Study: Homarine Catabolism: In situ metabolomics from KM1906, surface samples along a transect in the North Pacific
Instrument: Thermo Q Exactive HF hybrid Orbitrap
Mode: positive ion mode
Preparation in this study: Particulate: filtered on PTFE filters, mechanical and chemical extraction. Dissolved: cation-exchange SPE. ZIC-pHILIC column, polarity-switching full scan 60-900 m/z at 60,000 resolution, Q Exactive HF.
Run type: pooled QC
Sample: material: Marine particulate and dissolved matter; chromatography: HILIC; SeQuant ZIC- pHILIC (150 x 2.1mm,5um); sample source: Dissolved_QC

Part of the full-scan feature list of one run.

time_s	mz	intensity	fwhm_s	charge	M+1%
313	256.264	5.6e4	26	-	-
313	378.906	2.5e4	17	-	-
313	159.031	1.9e4	49	-	-
313	228.123	1.8e4	16	-	-
313	184.038	1.7e4	15	-	-
313	275.176	1.6e4	8	-	-
313	188.128	1.5e4	7	-	-
314	240.143	7.8e4	36	-	-
314	340.349	2.4e4	29	-	-
314	227.201	2.0e4	68	-	-
314	141.983	1.7e4	24	-	-
314	233.971	1.6e4	15	-	-
314	350.327	1.5e4	10	-	-
314	198.113	1.5e4	18	-	-
315	131.043	7.1e4	28	-	-
315	262.172	2.8e4	22	-	-
315	168.066	1.9e4	50	-	-
315	185.154	1.7e4	9	-	-
315	189.149	1.7e4	31	-	-
316	148.994	6.3e4	28	-	-
316	60.065	6.2e4	117	-	-
316	60.058	2.1e4	53	-	-
316	366.374	2.1e4	20	-	-
316	145.986	1.9e4	66	-	-
317	192.945	8.2e4	38	-	-
317	494.030	2.3e4	16	-	-
317	197.097	2.2e4	69	-	-
317	239.081	1.9e4	5	-	-
317	168.158	1.8e4	6	-	-
317	240.232	1.7e4	27	-	-
317	288.253	1.6e4	20	-	-
317	139.076	1.6e4	13	-	-
317	136.112	1.6e4	37	-	-
318	216.021	5.9e4	29	-	-
318	98.090	4.0e4	7	-	-
318	427.109	3.7e4	24	-	-
318	409.052	2.7e4	17	-	-
318	200.128	2.7e4	76	-	-
318	217.061	2.5e4	37	-	-
318	158.081	2.2e4	9	-	-
318	278.203	2.1e4	45	-	-
318	208.919	2.0e4	18	-	-
318	482.407	1.5e4	12	-	-
319	257.153	7.4e4	28	-	-
319	154.119	7.3e4	21	-	-
319	225.135	2.5e4	13	-	-
319	101.080	1.9e4	85	-	-
319	149.129	1.9e4	11	-	-
319	91.124	1.8e4	16	-	-
319	278.212	1.6e4	16	-	-
319	133.064	1.5e4	5	-	-
320	485.866	2.8e4	29	-	-
320	218.212	2.2e4	173	-	-
320	208.170	2.1e4	70	-	-
320	517.106	2.0e4	18	-	-
320	302.306	2.0e4	21	-	-
320	126.092	1.6e4	12	-	-
320	186.113	1.5e4	5	-	-
321	161.096	6.8e4	206	-	-
321	98.985	4.9e4	22	-	-
321	521.360	4.5e4	37	-	-
321	362.900	3.2e4	38	-	-
321	385.976	3.1e4	21	-	-
321	314.148	2.6e4	22	-	-
321	602.083	2.6e4	26	-	-
321	199.049	2.6e4	17	-	-
321	117.066	2.4e4	46	-	-
321	537.167	1.7e4	6	-	-
321	180.102	1.6e4	7	-	-
322	87.056	3.2e4	36	-	-
322	186.953	3.1e4	22	-	-
322	134.118	2.4e4	30	-	-
322	181.015	2.1e4	7	-	-
322	334.311	2.0e4	34	-	-
323	277.922	6.8e4	38	-	-
323	300.998	6.1e4	33	-	-
323	187.051	3.2e4	20	-	-
323	286.213	2.7e4	169	-	-
323	338.057	2.3e4	22	-	-
323	463.885	2.1e4	15	-	-
323	293.896	2.0e4	7	-	-
323	173.129	1.5e4	11	-	-
324	98.091	7.7e4	6	-	-
324	132.066	6.5e4	24	-	-
324	185.165	3.4e4	86	-	-
324	450.185	2.1e4	28	-	-
324	123.569	1.6e4	14	-	-
324	98.985	5.0e4	25	-	-
324	198.186	2.2e4	14	-	-
325	60.065	6.3e4	36	-	-
325	319.055	5.1e4	50	-	-
325	217.107	5.0e4	37	-	-
325	404.033	4.6e4	26	-	-
325	123.941	3.2e4	36	-	-
325	324.217	3.2e4	33	-	-
325	131.163	2.4e4	9	-	-
325	552.871	1.9e4	13	-	-
325	212.165	1.8e4	12	-	-
326	456.884	3.0e4	35	-	-
326	105.034	1.7e4	6	-	-
